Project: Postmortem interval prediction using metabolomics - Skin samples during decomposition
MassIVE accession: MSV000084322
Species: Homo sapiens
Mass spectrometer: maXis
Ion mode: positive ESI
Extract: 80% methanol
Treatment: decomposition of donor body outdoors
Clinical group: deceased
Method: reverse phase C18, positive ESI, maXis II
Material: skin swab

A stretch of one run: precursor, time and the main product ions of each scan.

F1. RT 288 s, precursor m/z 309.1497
| m/z | rel. int. |
|---|---|
| 137.0637 | 7 |
| 162.0660 | 6 |
| 175.0715 | 6 |
| 229.0891 | 8 |
| 235.0696 | 8 |
| 236.0829 | 7 |
| 249.1439 | 6 |
| 268.1098 | 5 |
| 275.2078 | 5 |
| 277.1188 | 6 |
| 291.1910 | 10 |
| 293.2143 | 6 |
| 307.1799 | 6 |
| 309.1501 | 100 |

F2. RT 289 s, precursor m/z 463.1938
| m/z | rel. int. |
|---|---|
| 227.1289 | 10 |
| 233.0827 | 12 |
| 241.1436 | 5 |
| 243.0645 | 7 |
| 255.1549 | 5 |
| 261.1035 | 9 |
| 267.1911 | 4 |
| 273.1684 | 5 |
| 291.1529 | 8 |
| 309.1613 | 5 |
| 347.1157 | 5 |
| 443.2660 | 6 |
| 461.2515 | 11 |
| 463.1978 | 100 |

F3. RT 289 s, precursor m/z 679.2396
| m/z | rel. int. |
|---|---|
| 181.1124 | 6 |
| 337.0991 | 55 |
| 338.1194 | 9 |
| 363.2164 | 7 |
| 365.0509 | 6 |
| 365.1353 | 100 |
| 365.1891 | 6 |
| 366.0833 | 7 |
| 366.1097 | 9 |
| 366.1406 | 14 |
| 366.2296 | 6 |
| 433.2478 | 6 |
| 677.2967 | 7 |
| 677.3733 | 6 |

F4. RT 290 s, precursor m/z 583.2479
| m/z | rel. int. |
|---|---|
| 269.1379 | 14 |
| 335.2179 | 5 |
| 337.1054 | 100 |
| 337.2332 | 6 |
| 338.1097 | 22 |

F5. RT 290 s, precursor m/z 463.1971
| m/z | rel. int. |
|---|---|
| 113.0950 | 7 |
| 127.0751 | 14 |
| 175.0856 | 7 |
| 214.0297 | 8 |
| 217.0861 | 17 |
| 243.0863 | 12 |
| 244.0876 | 7 |
| 245.1480 | 9 |
| 279.2421 | 10 |
| 283.1566 | 8 |
| 443.2383 | 11 |
| 443.2609 | 17 |
| 461.2583 | 14 |
| 463.1953 | 100 |

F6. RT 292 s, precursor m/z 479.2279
| m/z | rel. int. |
|---|---|
| 117.0839 | 11 |
| 233.0787 | 100 |
| 234.0835 | 15 |
| 237.0715 | 14 |
| 243.2574 | 13 |
| 258.1053 | 13 |
| 269.1411 | 49 |
| 335.1749 | 14 |
| 380.2086 | 11 |
| 461.2787 | 14 |
| 462.2672 | 12 |
| 463.2267 | 13 |
| 463.3475 | 13 |
| 477.2743 | 27 |

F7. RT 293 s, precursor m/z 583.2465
| m/z | rel. int. |
|---|---|
| 185.0950 | 9 |
| 229.0484 | 16 |
| 237.1263 | 11 |
| 237.1493 | 13 |
| 266.1421 | 11 |
| 267.1585 | 22 |
| 269.1435 | 12 |
| 337.1017 | 100 |
| 337.2312 | 12 |
| 338.1109 | 41 |
| 580.3042 | 12 |
| 581.3094 | 20 |
| 581.3746 | 11 |
| 583.2418 | 11 |

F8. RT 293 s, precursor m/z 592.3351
| m/z | rel. int. |
|---|---|
| 213.1192 | 52 |
| 227.1307 | 100 |
| 251.1070 | 44 |
| 277.1744 | 83 |
| 337.1068 | 81 |
| 349.1646 | 56 |
| 351.2139 | 98 |
| 367.1783 | 45 |
| 387.2003 | 76 |
| 415.2369 | 59 |
| 433.1918 | 45 |
| 437.2706 | 46 |
| 557.2982 | 45 |
| 592.3351 | 68 |

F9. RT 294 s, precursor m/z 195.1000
| m/z | rel. int. |
|---|---|
| 108.0593 | 75 |
| 109.0600 | 75 |
| 133.0682 | 75 |
| 138.1377 | 56 |
| 172.9403 | 56 |
| 177.0879 | 75 |
| 177.1263 | 100 |

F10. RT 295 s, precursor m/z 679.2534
| m/z | rel. int. |
|---|---|
| 297.2447 | 5 |
| 336.9703 | 5 |
| 337.0513 | 7 |
| 337.1038 | 54 |
| 338.1145 | 10 |
| 339.1113 | 5 |
| 351.2041 | 7 |
| 365.1335 | 100 |
| 366.1078 | 8 |
| 366.1397 | 14 |
| 621.2234 | 5 |
| 677.3515 | 11 |
| 677.4026 | 5 |
| 677.4351 | 6 |

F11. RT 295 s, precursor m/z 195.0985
| m/z | rel. int. |
|---|---|
| 117.0788 | 12 |
| 119.0836 | 13 |
| 139.0752 | 5 |
| 151.0662 | 4 |
| 151.1047 | 4 |
| 177.1192 | 7 |
| 178.9853 | 7 |
| 191.0207 | 16 |
| 195.1016 | 100 |

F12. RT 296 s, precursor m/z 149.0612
| m/z | rel. int. |
|---|---|
| 93.0710 | 6 |
| 105.0196 | 14 |
| 105.0363 | 20 |
| 106.0204 | 8 |
| 149.0631 | 100 |

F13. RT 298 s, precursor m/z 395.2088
| m/z | rel. int. |
|---|---|
| 93.0594 | 39 |
| 93.0730 | 44 |
| 125.0965 | 61 |
| 209.0929 | 53 |
| 230.0782 | 44 |
| 237.1512 | 47 |
| 288.2096 | 47 |
| 323.1580 | 48 |
| 359.2202 | 50 |
| 375.2578 | 42 |
| 377.2320 | 48 |
| 393.1691 | 47 |
| 393.2143 | 100 |
| 395.2034 | 90 |

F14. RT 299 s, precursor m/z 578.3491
| m/z | rel. int. |
|---|---|
| 177.0897 | 18 |
| 189.1096 | 18 |
| 213.1242 | 14 |
| 227.1263 | 33 |
| 233.0895 | 20 |
| 261.1034 | 25 |
| 262.1115 | 19 |
| 267.1592 | 25 |
| 279.1349 | 33 |
| 323.1904 | 15 |
| 337.1065 | 100 |
| 338.1125 | 36 |
| 339.1144 | 17 |
| 365.1134 | 20 |

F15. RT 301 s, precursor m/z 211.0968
| m/z | rel. int. |
|---|---|
| 99.0464 | 17 |
| 105.0358 | 73 |
| 135.0883 | 8 |
| 149.0208 | 15 |
| 149.0616 | 100 |
| 150.0692 | 11 |
| 152.1175 | 12 |
| 153.0890 | 10 |
| 193.1604 | 10 |
| 194.1597 | 10 |
| 195.1276 | 13 |
| 197.0626 | 10 |

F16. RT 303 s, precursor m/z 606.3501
| m/z | rel. int. |
|---|---|
| 213.1121 | 48 |
| 227.1332 | 93 |
| 261.1093 | 33 |
| 337.1092 | 50 |
| 365.1382 | 78 |
| 366.1548 | 27 |
| 383.1972 | 39 |
| 401.2209 | 94 |
| 415.2304 | 47 |
| 553.3043 | 28 |
| 571.3129 | 100 |
| 572.3199 | 44 |
| 603.3510 | 25 |
| 606.3585 | 43 |

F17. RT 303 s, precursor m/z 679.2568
| m/z | rel. int. |
|---|---|
| 95.0880 | 6 |
| 194.1194 | 6 |
| 211.1085 | 5 |
| 335.2222 | 5 |
| 337.0341 | 7 |
| 337.1064 | 51 |
| 338.0992 | 7 |
| 355.1942 | 5 |
| 364.1673 | 6 |
| 365.1360 | 100 |
| 366.1394 | 13 |
| 367.1490 | 6 |
| 379.1997 | 6 |
| 677.4001 | 6 |

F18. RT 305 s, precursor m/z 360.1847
| m/z | rel. int. |
|---|---|
| 121.0358 | 5 |
| 125.0632 | 5 |
| 125.0964 | 5 |
| 144.1060 | 5 |
| 163.0002 | 5 |
| 163.0754 | 100 |
| 179.0689 | 16 |
| 195.0922 | 5 |
| 219.0928 | 6 |
| 227.0558 | 6 |
| 276.1866 | 5 |
| 335.1373 | 5 |
| 343.1683 | 6 |
| 343.2305 | 9 |

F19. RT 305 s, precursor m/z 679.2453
| m/z | rel. int. |
|---|---|
| 149.0610 | 7 |
| 334.2224 | 5 |
| 335.2231 | 8 |
| 337.1023 | 65 |
| 338.1133 | 16 |
| 363.1883 | 7 |
| 365.0546 | 7 |
| 365.1358 | 100 |
| 365.2365 | 6 |
| 366.1431 | 18 |
| 367.1353 | 7 |
| 375.2150 | 5 |
| 677.3597 | 7 |
| 677.4091 | 7 |

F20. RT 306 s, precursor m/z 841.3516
| m/z | rel. int. |
|---|---|
| 182.1085 | 5 |
| 279.1783 | 6 |
| 339.1840 | 4 |
| 481.2049 | 11 |
| 482.2322 | 5 |
| 601.2452 | 4 |
| 721.2944 | 9 |
| 722.2812 | 9 |
| 781.3154 | 27 |
| 782.2590 | 4 |
| 782.3269 | 7 |
| 838.3875 | 4 |
| 839.4732 | 4 |
| 841.3446 | 100 |

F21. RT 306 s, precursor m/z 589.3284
| m/z | rel. int. |
|---|---|
| 157.0848 | 47 |
| 165.0846 | 50 |
| 213.1131 | 63 |
| 227.1142 | 71 |
| 227.1314 | 100 |
| 229.1354 | 74 |
| 245.1429 | 52 |
| 261.1055 | 77 |
| 337.1042 | 85 |
| 349.2065 | 55 |
| 401.2225 | 84 |
| 415.2231 | 51 |
| 571.3127 | 57 |
| 573.2679 | 43 |

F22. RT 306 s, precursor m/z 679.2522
| m/z | rel. int. |
|---|---|
| 201.0961 | 6 |
| 211.1294 | 7 |
| 335.1639 | 7 |
| 335.2172 | 10 |
| 336.2029 | 7 |
| 337.1053 | 86 |
| 337.2360 | 10 |
| 338.1079 | 20 |
| 365.0626 | 8 |
| 365.1359 | 100 |
| 365.2028 | 9 |
| 366.1345 | 27 |
| 677.3097 | 10 |
| 677.3835 | 13 |

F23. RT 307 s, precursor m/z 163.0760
| m/z | rel. int. |
|---|---|
| 104.9290 | 13 |
| 105.0328 | 68 |
| 145.0311 | 14 |
| 163.0723 | 100 |

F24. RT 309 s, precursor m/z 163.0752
| m/z | rel. int. |
|---|---|
| 105.0069 | 12 |
| 105.0351 | 53 |
| 124.9654 | 10 |
| 135.1302 | 16 |
| 163.0789 | 100 |

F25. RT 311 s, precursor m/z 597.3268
| m/z | rel. int. |
|---|---|
| 144.1171 | 18 |
| 163.0774 | 24 |
| 227.0325 | 16 |
| 227.1783 | 24 |
| 235.1229 | 23 |
| 281.1300 | 17 |
| 301.1693 | 18 |
| 337.0976 | 27 |
| 361.2083 | 22 |
| 409.2049 | 16 |
| 595.2398 | 27 |
| 595.2759 | 39 |
| 595.3201 | 100 |
| 597.3355 | 92 |

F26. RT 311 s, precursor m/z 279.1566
| m/z | rel. int. |
|---|---|
| 97.0617 | 9 |
| 121.0660 | 11 |
| 155.0891 | 10 |
| 159.1116 | 8 |
| 163.1113 | 9 |
| 183.1097 | 8 |
| 207.1199 | 13 |
| 209.1442 | 10 |
| 233.1364 | 14 |
| 236.1389 | 8 |
| 263.1206 | 12 |
| 263.1531 | 21 |
| 277.1766 | 14 |
| 279.1550 | 100 |

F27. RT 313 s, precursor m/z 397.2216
| m/z | rel. int. |
|---|---|
| 101.0538 | 6 |
| 146.1024 | 7 |
| 156.1009 | 7 |
| 183.0997 | 9 |
| 195.0773 | 6 |
| 207.0592 | 6 |
| 227.1092 | 8 |
| 243.0970 | 6 |
| 356.1777 | 6 |
| 377.2797 | 10 |
| 395.1171 | 10 |
| 395.1535 | 8 |
| 395.1880 | 7 |
| 397.2210 | 100 |

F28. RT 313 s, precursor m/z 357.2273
| m/z | rel. int. |
|---|---|
| 97.0934 | 21 |
| 113.0938 | 23 |
| 121.0310 | 19 |
| 125.0788 | 18 |
| 147.0676 | 17 |
| 163.0379 | 25 |
| 163.0728 | 89 |
| 171.0419 | 14 |
| 179.0721 | 70 |
| 189.1091 | 26 |
| 319.2268 | 18 |
| 323.2266 | 18 |
| 355.2879 | 48 |
| 357.2298 | 100 |

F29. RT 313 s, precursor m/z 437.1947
| m/z | rel. int. |
|---|---|
| 154.1291 | 25 |
| 227.1159 | 20 |
| 291.1287 | 20 |
| 310.2039 | 14 |
| 313.1426 | 17 |
| 316.2091 | 15 |
| 337.1084 | 15 |
| 340.1046 | 17 |
| 379.1904 | 15 |
| 391.2433 | 17 |
| 419.1989 | 16 |
| 435.1659 | 15 |
| 435.2744 | 100 |
| 437.2007 | 84 |

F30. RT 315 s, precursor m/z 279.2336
| m/z | rel. int. |
|---|---|
| 81.0663 | 67 |
| 119.0935 | 44 |
| 127.1130 | 100 |
| 128.1201 | 74 |
| 134.1134 | 57 |
| 167.1116 | 58 |
| 168.1154 | 49 |
| 181.1221 | 42 |
| 261.1565 | 40 |
| 263.1021 | 59 |
| 263.1703 | 41 |
| 276.1057 | 43 |
| 277.1701 | 88 |
| 277.2150 | 84 |

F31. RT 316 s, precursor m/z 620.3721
| m/z | rel. int. |
|---|---|
| 189.1148 | 32 |
| 225.9306 | 29 |
| 337.1045 | 100 |
| 365.1476 | 33 |
| 379.2123 | 38 |
| 381.0902 | 40 |
| 381.1232 | 81 |
| 397.2123 | 87 |
| 415.2170 | 27 |
| 585.3245 | 27 |
| 599.3456 | 28 |
| 617.3781 | 43 |
| 618.3285 | 61 |
| 618.3757 | 29 |

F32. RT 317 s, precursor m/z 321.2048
| m/z | rel. int. |
|---|---|
| 109.1015 | 38 |
| 125.0897 | 36 |
| 163.1040 | 42 |
| 165.0992 | 57 |
| 176.0537 | 48 |
| 176.0840 | 73 |
| 191.1112 | 67 |
| 205.1579 | 42 |
| 205.9860 | 36 |
| 257.1803 | 44 |
| 259.1240 | 38 |
| 259.1809 | 36 |
| 319.1862 | 100 |
| 319.2206 | 55 |

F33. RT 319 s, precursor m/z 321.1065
| m/z | rel. int. |
|---|---|
| 150.1320 | 15 |
| 159.0880 | 12 |
| 169.0853 | 12 |
| 185.0561 | 17 |
| 189.1311 | 17 |
| 217.1010 | 14 |
| 269.1577 | 14 |
| 279.1557 | 13 |
| 285.2568 | 17 |
| 305.2082 | 14 |
| 319.1482 | 20 |
| 319.2009 | 23 |
| 319.3051 | 36 |
| 321.1099 | 100 |

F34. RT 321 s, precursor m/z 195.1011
| m/z | rel. int. |
|---|---|
| 93.0707 | 12 |
| 105.0347 | 12 |
| 121.0855 | 16 |
| 164.0676 | 16 |
| 177.1158 | 17 |
| 195.0992 | 100 |

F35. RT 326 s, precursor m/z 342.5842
| m/z | rel. int. |
|---|---|
| 105.0341 | 100 |
| 106.0386 | 12 |
| 149.0606 | 90 |
| 150.0638 | 11 |
| 163.0752 | 41 |
| 164.0818 | 5 |
| 212.9789 | 7 |
| 220.9922 | 8 |
| 238.9718 | 5 |
| 238.9998 | 10 |
| 265.0196 | 6 |
| 283.0284 | 46 |
| 284.0286 | 8 |
| 285.0191 | 10 |

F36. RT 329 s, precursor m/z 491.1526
| m/z | rel. int. |
|---|---|
| 105.0351 | 62 |
| 149.0582 | 72 |
| 160.9909 | 44 |
| 178.9998 | 15 |
| 197.0125 | 21 |
| 267.0528 | 24 |
| 285.0651 | 24 |
| 334.0961 | 100 |
| 335.0707 | 23 |
| 371.0788 | 39 |
| 389.0909 | 18 |
| 475.1027 | 62 |
| 476.1152 | 17 |
| 489.3255 | 11 |

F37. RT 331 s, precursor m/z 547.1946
| m/z | rel. int. |
|---|---|
| 337.1017 | 100 |
| 338.1096 | 18 |
| 545.2521 | 5 |
| 545.3207 | 8 |
| 545.3583 | 6 |

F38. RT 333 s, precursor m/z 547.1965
| m/z | rel. int. |
|---|---|
| 97.0664 | 4 |
| 227.1216 | 4 |
| 233.0364 | 6 |
| 233.0746 | 8 |
| 234.0879 | 10 |
| 293.0801 | 6 |
| 337.1043 | 100 |
| 338.1049 | 22 |
| 339.0695 | 5 |
| 545.1822 | 7 |
| 545.2852 | 8 |
| 545.3537 | 16 |

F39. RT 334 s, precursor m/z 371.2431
| m/z | rel. int. |
|---|---|
| 107.0802 | 18 |
| 125.0939 | 10 |
| 133.1095 | 15 |
| 149.0575 | 11 |
| 176.1142 | 11 |
| 187.1100 | 14 |
| 189.1135 | 35 |
| 225.1581 | 13 |
| 315.2269 | 13 |
| 352.2383 | 11 |
| 353.2613 | 16 |
| 369.2172 | 11 |
| 369.2640 | 18 |
| 371.2422 | 100 |

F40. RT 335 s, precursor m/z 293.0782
| m/z | rel. int. |
|---|---|
| 107.0923 | 30 |
| 109.0873 | 18 |
| 121.0257 | 24 |
| 133.1098 | 22 |
| 161.0945 | 25 |
| 169.1280 | 17 |
| 177.1027 | 25 |
| 193.1236 | 38 |
| 223.1136 | 26 |
| 275.1633 | 24 |
| 277.2244 | 30 |
| 291.1166 | 18 |
| 291.1920 | 21 |
| 293.0786 | 100 |

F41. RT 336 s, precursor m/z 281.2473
| m/z | rel. int. |
|---|---|
| 97.1014 | 44 |
| 109.1045 | 40 |
| 141.1327 | 100 |
| 149.1223 | 47 |
| 167.1443 | 53 |
| 207.1686 | 57 |
| 209.0748 | 42 |
| 225.1937 | 43 |
| 253.2556 | 48 |
| 254.2583 | 62 |
| 263.2411 | 91 |
| 265.1806 | 64 |
| 265.2563 | 43 |
| 279.1950 | 55 |

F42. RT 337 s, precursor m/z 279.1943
| m/z | rel. int. |
|---|---|
| 95.0785 | 90 |
| 111.1182 | 79 |
| 125.1206 | 67 |
| 159.1207 | 58 |
| 184.0581 | 48 |
| 185.1552 | 49 |
| 207.1750 | 100 |
| 233.2113 | 81 |
| 243.2054 | 82 |
| 250.2145 | 81 |
| 253.2501 | 55 |
| 263.0239 | 52 |
| 263.0510 | 58 |
| 263.2075 | 73 |

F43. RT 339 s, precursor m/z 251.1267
| m/z | rel. int. |
|---|---|
| 83.0248 | 28 |
| 95.0860 | 51 |
| 163.0915 | 69 |
| 193.1233 | 75 |
| 205.1980 | 100 |
| 211.1798 | 27 |
| 236.1091 | 95 |

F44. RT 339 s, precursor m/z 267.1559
| m/z | rel. int. |
|---|---|
| 85.0672 | 57 |
| 121.0779 | 9 |
| 167.0917 | 34 |
| 223.0915 | 77 |
| 239.1973 | 99 |
| 240.1988 | 41 |
| 250.1320 | 37 |
| 251.2010 | 29 |
| 265.1580 | 100 |

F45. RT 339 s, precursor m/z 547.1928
| m/z | rel. int. |
|---|---|
| 109.0672 | 5 |
| 233.0804 | 22 |
| 234.0849 | 8 |
| 275.1715 | 6 |
| 337.1005 | 100 |
| 337.2320 | 6 |
| 338.1098 | 13 |
| 375.2109 | 5 |
| 385.2215 | 5 |
| 403.2288 | 5 |
| 479.2708 | 5 |
| 545.1723 | 20 |
| 545.3112 | 6 |
| 545.3539 | 14 |

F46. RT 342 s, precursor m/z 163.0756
| m/z | rel. int. |
|---|---|
| 94.2182 | 56 |
| 98.7536 | 20 |
| 105.0158 | 66 |
| 105.0346 | 100 |

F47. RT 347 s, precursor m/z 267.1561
| m/z | rel. int. |
|---|---|
| 83.0277 | 10 |
| 96.0815 | 9 |
| 99.0793 | 5 |
| 125.0699 | 11 |
| 141.1258 | 11 |
| 159.1191 | 9 |
| 167.1118 | 8 |
| 183.1013 | 6 |
| 200.9501 | 6 |
| 223.2092 | 7 |
| 237.1274 | 6 |
| 248.1983 | 8 |
| 249.1245 | 9 |
| 267.1568 | 100 |

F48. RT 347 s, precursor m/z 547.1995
| m/z | rel. int. |
|---|---|
| 233.0783 | 16 |
| 245.1384 | 5 |
| 277.1435 | 5 |
| 285.1725 | 8 |
| 307.2382 | 6 |
| 337.0165 | 5 |
| 337.0547 | 9 |
| 337.1052 | 100 |
| 338.0648 | 6 |
| 338.1083 | 20 |
| 407.2765 | 6 |
| 432.2753 | 6 |
| 527.3481 | 5 |
| 545.3133 | 9 |

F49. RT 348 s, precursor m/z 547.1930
| m/z | rel. int. |
|---|---|
| 187.0729 | 5 |
| 213.1070 | 5 |
| 227.1285 | 6 |
| 233.0648 | 9 |
| 261.1100 | 10 |
| 337.1056 | 100 |
| 338.1066 | 21 |
| 339.0871 | 8 |
| 339.1164 | 5 |
| 340.1844 | 4 |
| 421.0941 | 4 |
| 545.1987 | 4 |
| 545.3099 | 9 |
| 545.3438 | 9 |

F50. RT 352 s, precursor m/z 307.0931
| m/z | rel. int. |
|---|---|
| 105.0262 | 35 |
| 128.0915 | 33 |
| 163.0715 | 100 |
| 169.1205 | 53 |
| 193.1263 | 35 |
| 205.9881 | 38 |
| 230.1246 | 34 |
| 235.1308 | 33 |
| 238.9699 | 38 |
| 259.1705 | 34 |
| 265.1317 | 40 |
| 291.1804 | 41 |
| 291.2000 | 41 |
| 305.2480 | 46 |

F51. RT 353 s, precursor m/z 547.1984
| m/z | rel. int. |
|---|---|
| 121.0556 | 7 |
| 227.1316 | 13 |
| 233.0754 | 27 |
| 247.1716 | 6 |
| 261.1201 | 12 |
| 337.0366 | 17 |
| 337.1063 | 100 |
| 337.2425 | 6 |
| 338.1157 | 24 |
| 339.1083 | 9 |
| 391.1945 | 7 |
| 529.3267 | 7 |
| 544.4290 | 8 |
| 545.3490 | 12 |

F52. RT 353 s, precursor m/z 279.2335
| m/z | rel. int. |
|---|---|
| 95.0726 | 45 |
| 95.0886 | 42 |
| 106.0366 | 36 |
| 123.1255 | 39 |
| 127.0685 | 53 |
| 137.1310 | 47 |
| 151.1165 | 37 |
| 155.0799 | 35 |
| 163.0686 | 44 |
| 209.1514 | 100 |
| 219.2087 | 45 |
| 223.1703 | 43 |
| 261.1873 | 50 |
| 261.2303 | 65 |

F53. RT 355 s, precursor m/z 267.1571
| m/z | rel. int. |
|---|---|
| 97.1036 | 9 |
| 98.1073 | 14 |
| 98.9812 | 12 |
| 125.1328 | 14 |
| 167.1101 | 14 |
| 208.1063 | 12 |
| 213.1217 | 12 |
| 223.1961 | 11 |
| 227.1928 | 8 |
| 231.2132 | 12 |
| 249.1549 | 18 |
| 249.1885 | 12 |
| 251.1991 | 14 |
| 267.1536 | 100 |

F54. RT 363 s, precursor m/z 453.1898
| m/z | rel. int. |
|---|---|
| 145.1202 | 3 |
| 163.1297 | 4 |
| 273.1691 | 5 |
| 275.1648 | 3 |
| 277.1981 | 3 |
| 283.1535 | 3 |
| 293.2183 | 6 |
| 317.1925 | 5 |
| 419.2787 | 3 |
| 435.2960 | 4 |
| 436.2188 | 3 |
| 451.2394 | 5 |
| 451.2833 | 8 |
| 453.1889 | 100 |

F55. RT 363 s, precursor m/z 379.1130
| m/z | rel. int. |
|---|---|
| 105.0334 | 20 |
| 149.0577 | 18 |
| 163.0748 | 100 |
| 164.0712 | 15 |
| 177.1512 | 22 |
| 179.1445 | 15 |
| 233.1087 | 14 |
| 258.1586 | 18 |
| 285.1898 | 15 |
| 337.1306 | 18 |
| 339.1478 | 14 |
| 377.2231 | 23 |
| 377.2659 | 32 |
| 379.1093 | 87 |

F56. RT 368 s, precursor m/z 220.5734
| m/z | rel. int. |
|---|---|
| 105.0313 | 42 |
| 160.9981 | 13 |
| 163.0518 | 12 |
| 163.0751 | 100 |
| 164.0847 | 25 |
| 182.9687 | 10 |
| 189.0185 | 15 |
| 212.9788 | 12 |
| 215.0238 | 44 |

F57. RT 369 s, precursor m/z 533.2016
| m/z | rel. int. |
|---|---|
| 105.0340 | 18 |
| 160.9908 | 6 |
| 163.0753 | 37 |
| 301.1118 | 4 |
| 319.0506 | 6 |
| 362.1267 | 100 |
| 363.1299 | 12 |
| 381.0909 | 5 |
| 399.1107 | 18 |
| 400.1148 | 6 |
| 503.1381 | 30 |
| 504.1405 | 5 |
| 521.1469 | 10 |

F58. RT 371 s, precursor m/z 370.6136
| m/z | rel. int. |
|---|---|
| 95.0866 | 7 |
| 105.0077 | 12 |
| 105.0338 | 45 |
| 151.0994 | 8 |
| 163.0455 | 16 |
| 163.0753 | 100 |
| 164.0809 | 17 |
| 173.0831 | 7 |
| 235.0115 | 9 |
| 237.1389 | 15 |
| 311.0660 | 8 |
| 311.2024 | 8 |
| 313.0610 | 9 |
| 368.1306 | 20 |

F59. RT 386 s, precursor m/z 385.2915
| m/z | rel. int. |
|---|---|
| 93.0602 | 6 |
| 123.1142 | 4 |
| 148.0648 | 5 |
| 161.1254 | 7 |
| 165.0919 | 5 |
| 167.0739 | 9 |
| 261.0534 | 7 |
| 263.0831 | 4 |
| 285.1491 | 6 |
| 293.2174 | 7 |
| 313.1062 | 4 |
| 325.1579 | 5 |
| 367.1977 | 5 |
| 385.2954 | 100 |

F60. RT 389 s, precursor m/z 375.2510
| m/z | rel. int. |
|---|---|
| 171.1383 | 10 |
| 195.1255 | 10 |
| 197.0131 | 7 |
| 200.1739 | 6 |
| 223.0540 | 8 |
| 255.1546 | 6 |
| 268.2202 | 7 |
| 314.2811 | 7 |
| 337.0894 | 6 |
| 341.2094 | 6 |
| 352.2325 | 7 |
| 356.2728 | 6 |
| 356.3229 | 6 |
| 375.2460 | 100 |

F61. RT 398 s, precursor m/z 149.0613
| m/z | rel. int. |
|---|---|
| 105.0360 | 31 |
| 149.0581 | 100 |

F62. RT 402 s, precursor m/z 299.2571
| m/z | rel. int. |
|---|---|
| 95.0867 | 17 |
| 97.1025 | 17 |
| 109.1013 | 12 |
| 111.1201 | 19 |
| 147.1139 | 13 |
| 155.1419 | 12 |
| 177.1637 | 14 |
| 179.1377 | 14 |
| 245.2279 | 20 |
| 261.2614 | 13 |
| 263.2387 | 15 |
| 281.2463 | 19 |
| 297.2426 | 12 |
| 299.2542 | 100 |

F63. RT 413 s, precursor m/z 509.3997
| m/z | rel. int. |
|---|---|
| 133.0883 | 75 |
| 134.0838 | 22 |
| 149.0624 | 29 |
| 154.0991 | 19 |
| 177.1128 | 62 |
| 221.0977 | 21 |
| 271.2668 | 21 |
| 293.2639 | 22 |
| 327.1817 | 34 |
| 327.2057 | 40 |
| 337.0963 | 33 |
| 507.2996 | 29 |
| 507.3581 | 29 |
| 509.3985 | 100 |

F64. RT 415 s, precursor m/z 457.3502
| m/z | rel. int. |
|---|---|
| 127.1380 | 3 |
| 139.1492 | 4 |
| 163.1204 | 2 |
| 187.0473 | 3 |
| 227.0012 | 2 |
| 229.1519 | 3 |
| 231.1395 | 5 |
| 259.1549 | 2 |
| 267.2449 | 3 |
| 329.2339 | 2 |
| 441.3041 | 3 |
| 455.3125 | 8 |
| 455.3519 | 11 |
| 457.3512 | 100 |

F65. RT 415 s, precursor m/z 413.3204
| m/z | rel. int. |
|---|---|
| 140.9788 | 4 |
| 177.1630 | 3 |
| 181.1610 | 4 |
| 184.0745 | 3 |
| 201.1659 | 3 |
| 259.1243 | 4 |
| 283.0178 | 5 |
| 298.2624 | 5 |
| 313.1990 | 5 |
| 393.3455 | 5 |
| 396.3544 | 3 |
| 397.3310 | 5 |
| 411.2912 | 7 |
| 413.3204 | 100 |

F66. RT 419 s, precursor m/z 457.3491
| m/z | rel. int. |
|---|---|
| 95.0865 | 6 |
| 139.1428 | 4 |
| 167.1128 | 3 |
| 189.1620 | 4 |
| 201.1295 | 4 |
| 211.1992 | 13 |
| 229.2315 | 4 |
| 247.2313 | 4 |
| 277.0587 | 3 |
| 389.1885 | 4 |
| 429.3423 | 6 |
| 439.3071 | 5 |
| 455.3379 | 8 |
| 457.3489 | 100 |

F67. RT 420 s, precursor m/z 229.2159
| m/z | rel. int. |
|---|---|
| 85.0975 | 7 |
| 86.0984 | 6 |
| 89.0595 | 9 |
| 98.1040 | 5 |
| 101.0190 | 5 |
| 103.0765 | 11 |
| 117.0938 | 9 |
| 118.0953 | 4 |
| 163.1546 | 6 |
| 173.1508 | 4 |
| 174.1622 | 4 |
| 177.1498 | 4 |
| 214.0312 | 4 |
| 229.2156 | 100 |

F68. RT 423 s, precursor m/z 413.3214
| m/z | rel. int. |
|---|---|
| 109.1083 | 4 |
| 130.0538 | 3 |
| 159.1208 | 4 |
| 189.1662 | 4 |
| 195.1274 | 3 |
| 257.2154 | 4 |
| 338.3055 | 3 |
| 394.2893 | 4 |
| 395.3277 | 4 |
| 395.3731 | 4 |
| 411.2208 | 4 |
| 411.3059 | 5 |
| 411.3724 | 4 |
| 413.3180 | 100 |

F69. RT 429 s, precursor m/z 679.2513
| m/z | rel. int. |
|---|---|
| 337.0468 | 4 |
| 337.1007 | 71 |
| 338.1126 | 11 |
| 339.1125 | 5 |
| 365.1370 | 100 |
| 366.1357 | 28 |
| 676.4882 | 4 |
| 677.2786 | 6 |
| 677.3669 | 8 |
| 677.4570 | 20 |

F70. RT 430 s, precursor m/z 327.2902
| m/z | rel. int. |
|---|---|
| 97.1026 | 5 |
| 111.1196 | 5 |
| 133.0953 | 11 |
| 167.1534 | 6 |
| 175.1458 | 5 |
| 179.1489 | 6 |
| 187.1423 | 7 |
| 245.1664 | 5 |
| 288.0754 | 5 |
| 292.2665 | 5 |
| 309.2778 | 9 |
| 325.1976 | 100 |
| 325.2635 | 11 |
| 327.2858 | 36 |

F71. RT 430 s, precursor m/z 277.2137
| m/z | rel. int. |
|---|---|
| 117.0732 | 16 |
| 155.0846 | 12 |
| 225.0099 | 14 |
| 277.2113 | 100 |

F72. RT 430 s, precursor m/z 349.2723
| m/z | rel. int. |
|---|---|
| 89.0598 | 10 |
| 151.1012 | 16 |
| 273.2538 | 16 |
| 309.2260 | 11 |
| 314.2624 | 7 |
| 319.2065 | 16 |
| 333.2783 | 13 |
| 347.1343 | 9 |
| 347.2307 | 11 |
| 347.2772 | 19 |
| 349.2680 | 100 |

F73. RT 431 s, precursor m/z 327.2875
| m/z | rel. int. |
|---|---|
| 111.1240 | 8 |
| 112.1183 | 12 |
| 133.0948 | 8 |
| 135.1142 | 7 |
| 211.1561 | 9 |
| 241.2251 | 8 |
| 267.2389 | 8 |
| 273.2625 | 14 |
| 291.2592 | 21 |
| 292.2783 | 9 |
| 308.2574 | 8 |
| 325.1577 | 22 |
| 325.1975 | 100 |
| 325.2775 | 19 |

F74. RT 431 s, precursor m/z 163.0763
| m/z | rel. int. |
|---|---|
| 105.0343 | 100 |
| 127.1159 | 30 |

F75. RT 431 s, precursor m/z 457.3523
| m/z | rel. int. |
|---|---|
| 106.0780 | 10 |
| 129.0617 | 11 |
| 153.1404 | 11 |
| 161.1372 | 11 |
| 199.0245 | 14 |
| 225.0943 | 9 |
| 245.1554 | 19 |
| 255.0960 | 11 |
| 271.1447 | 15 |
| 351.2991 | 9 |
| 400.2577 | 9 |
| 439.3458 | 20 |
| 455.3279 | 18 |
| 457.3494 | 100 |

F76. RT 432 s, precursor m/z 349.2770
| m/z | rel. int. |
|---|---|
| 121.0602 | 38 |
| 122.0373 | 41 |
| 149.1037 | 48 |
| 177.1301 | 34 |
| 191.0483 | 51 |
| 198.1203 | 45 |
| 235.1750 | 50 |
| 239.2364 | 30 |
| 265.2169 | 50 |
| 305.2440 | 32 |
| 327.1034 | 32 |
| 334.2336 | 40 |
| 347.2564 | 100 |
| 347.3315 | 38 |

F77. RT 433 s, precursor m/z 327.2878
| m/z | rel. int. |
|---|---|
| 97.1009 | 23 |
| 99.0478 | 8 |
| 139.1526 | 15 |
| 149.1350 | 10 |
| 151.1159 | 9 |
| 165.1315 | 8 |
| 211.1712 | 15 |
| 273.2391 | 10 |
| 273.2685 | 12 |
| 291.2750 | 19 |
| 292.2585 | 9 |
| 325.1451 | 11 |
| 325.1957 | 100 |
| 325.2714 | 21 |

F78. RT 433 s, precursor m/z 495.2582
| m/z | rel. int. |
|---|---|
| 133.1040 | 5 |
| 251.0776 | 5 |
| 283.1774 | 9 |
| 327.0147 | 6 |
| 383.1304 | 15 |
| 384.1193 | 6 |
| 439.1165 | 6 |
| 439.1862 | 22 |
| 440.1949 | 6 |
| 479.3911 | 7 |
| 480.3701 | 4 |
| 493.2819 | 6 |
| 493.3439 | 13 |
| 495.2531 | 100 |

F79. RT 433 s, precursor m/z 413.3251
| m/z | rel. int. |
|---|---|
| 97.1018 | 56 |
| 135.1208 | 49 |
| 138.0892 | 48 |
| 173.1324 | 42 |
| 175.1190 | 44 |
| 176.1047 | 50 |
| 177.1098 | 52 |
| 221.1516 | 62 |
| 225.1755 | 44 |
| 257.1611 | 46 |
| 257.1886 | 45 |
| 272.1815 | 42 |
| 411.3107 | 100 |
| 411.3554 | 61 |

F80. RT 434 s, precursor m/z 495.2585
| m/z | rel. int. |
|---|---|
| 165.0943 | 13 |
| 165.1499 | 16 |
| 171.1280 | 13 |
| 193.1250 | 13 |
| 293.1732 | 12 |
| 327.0774 | 15 |
| 337.2219 | 12 |
| 439.1985 | 22 |
| 441.3272 | 13 |
| 447.3576 | 12 |
| 493.3096 | 51 |
| 493.3477 | 47 |
| 493.4207 | 12 |
| 495.2520 | 100 |

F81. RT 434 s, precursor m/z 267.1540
| m/z | rel. int. |
|---|---|
| 138.9580 | 16 |
| 221.2009 | 9 |
| 232.1281 | 18 |
| 232.2104 | 10 |
| 250.9911 | 6 |
| 251.2312 | 14 |
| 265.1085 | 6 |
| 265.2237 | 8 |
| 267.1552 | 100 |

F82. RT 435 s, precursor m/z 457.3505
| m/z | rel. int. |
|---|---|
| 187.1494 | 14 |
| 191.1837 | 13 |
| 197.0074 | 8 |
| 200.1511 | 11 |
| 217.1305 | 7 |
| 227.1317 | 14 |
| 235.1568 | 8 |
| 331.2565 | 9 |
| 395.3198 | 17 |
| 397.3401 | 11 |
| 414.3883 | 7 |
| 437.3542 | 8 |
| 455.3515 | 36 |
| 457.3481 | 100 |

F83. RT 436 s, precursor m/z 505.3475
| m/z | rel. int. |
|---|---|
| 101.0717 | 10 |
| 135.1189 | 10 |
| 155.1076 | 19 |
| 168.0655 | 8 |
| 222.0430 | 10 |
| 237.0005 | 9 |
| 259.2398 | 8 |
| 321.2994 | 9 |
| 449.1991 | 9 |
| 487.3443 | 9 |
| 502.3553 | 10 |
| 503.2979 | 15 |
| 503.3279 | 20 |
| 505.3408 | 100 |

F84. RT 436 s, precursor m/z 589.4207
| m/z | rel. int. |
|---|---|
| 242.1770 | 2 |
| 277.2103 | 2 |
| 317.1729 | 2 |
| 337.1068 | 2 |
| 393.3381 | 2 |
| 411.3560 | 14 |
| 412.3721 | 2 |
| 413.3738 | 3 |
| 427.3620 | 2 |
| 429.3453 | 2 |
| 429.3807 | 2 |
| 586.4867 | 2 |
| 587.3647 | 2 |
| 589.4256 | 100 |

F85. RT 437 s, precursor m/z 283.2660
| m/z | rel. int. |
|---|---|
| 81.0635 | 21 |
| 97.1063 | 25 |
| 153.1175 | 17 |
| 163.1486 | 16 |
| 167.1500 | 17 |
| 177.1606 | 15 |
| 225.2022 | 27 |
| 225.2229 | 53 |
| 239.1787 | 14 |
| 243.2348 | 100 |
| 244.2236 | 15 |
| 246.2408 | 19 |
| 265.1156 | 14 |
| 265.2470 | 44 |

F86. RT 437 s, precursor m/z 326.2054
| m/z | rel. int. |
|---|---|
| 95.0873 | 26 |
| 97.0990 | 38 |
| 143.0898 | 24 |
| 163.1606 | 33 |
| 165.1265 | 36 |
| 171.1200 | 24 |
| 173.1412 | 24 |
| 191.1870 | 24 |
| 221.1965 | 24 |
| 224.0851 | 21 |
| 279.2700 | 23 |
| 289.2939 | 32 |
| 308.2937 | 27 |
| 326.2091 | 100 |

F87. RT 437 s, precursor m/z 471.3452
| m/z | rel. int. |
|---|---|
| 161.1334 | 20 |
| 169.0820 | 17 |
| 191.1861 | 56 |
| 192.1775 | 50 |
| 287.0500 | 17 |
| 287.0838 | 21 |
| 315.1423 | 36 |
| 327.2790 | 28 |
| 343.1381 | 24 |
| 351.3012 | 27 |
| 371.2130 | 32 |
| 411.3243 | 46 |
| 412.3387 | 23 |
| 471.3397 | 100 |

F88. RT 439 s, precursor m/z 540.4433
| m/z | rel. int. |
|---|---|
| 95.0824 | 30 |
| 101.0441 | 40 |
| 133.0838 | 32 |
| 149.0569 | 28 |
| 163.0820 | 32 |
| 225.1156 | 56 |
| 240.2290 | 28 |
| 365.1192 | 33 |
| 497.3690 | 31 |
| 505.3505 | 29 |
| 521.3849 | 44 |
| 523.4121 | 72 |
| 524.4044 | 47 |
| 540.4379 | 100 |

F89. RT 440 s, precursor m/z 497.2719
| m/z | rel. int. |
|---|---|
| 89.0615 | 7 |
| 175.0764 | 8 |
| 275.2207 | 5 |
| 383.1494 | 5 |
| 393.1826 | 6 |
| 441.2171 | 17 |
| 479.3410 | 7 |
| 479.3931 | 26 |
| 480.4063 | 10 |
| 495.1938 | 6 |
| 495.2269 | 10 |
| 495.2606 | 25 |
| 495.3663 | 7 |
| 497.2738 | 100 |

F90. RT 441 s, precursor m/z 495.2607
| m/z | rel. int. |
|---|---|
| 113.0023 | 27 |
| 133.0760 | 24 |
| 163.0457 | 25 |
| 179.1413 | 27 |
| 181.0824 | 29 |
| 211.1317 | 35 |
| 243.1182 | 29 |
| 283.1614 | 35 |
| 295.1732 | 31 |
| 307.2066 | 30 |
| 430.3790 | 28 |
| 462.3096 | 26 |
| 493.2818 | 32 |
| 493.3396 | 100 |

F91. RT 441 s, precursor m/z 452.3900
| m/z | rel. int. |
|---|---|
| 133.0905 | 33 |
| 143.0576 | 18 |
| 143.1176 | 19 |
| 256.1795 | 19 |
| 280.2609 | 22 |
| 292.1871 | 18 |
| 312.1741 | 18 |
| 393.2655 | 19 |
| 410.2977 | 21 |
| 417.3309 | 35 |
| 418.3451 | 31 |
| 435.2827 | 35 |
| 435.3620 | 100 |
| 452.3857 | 27 |
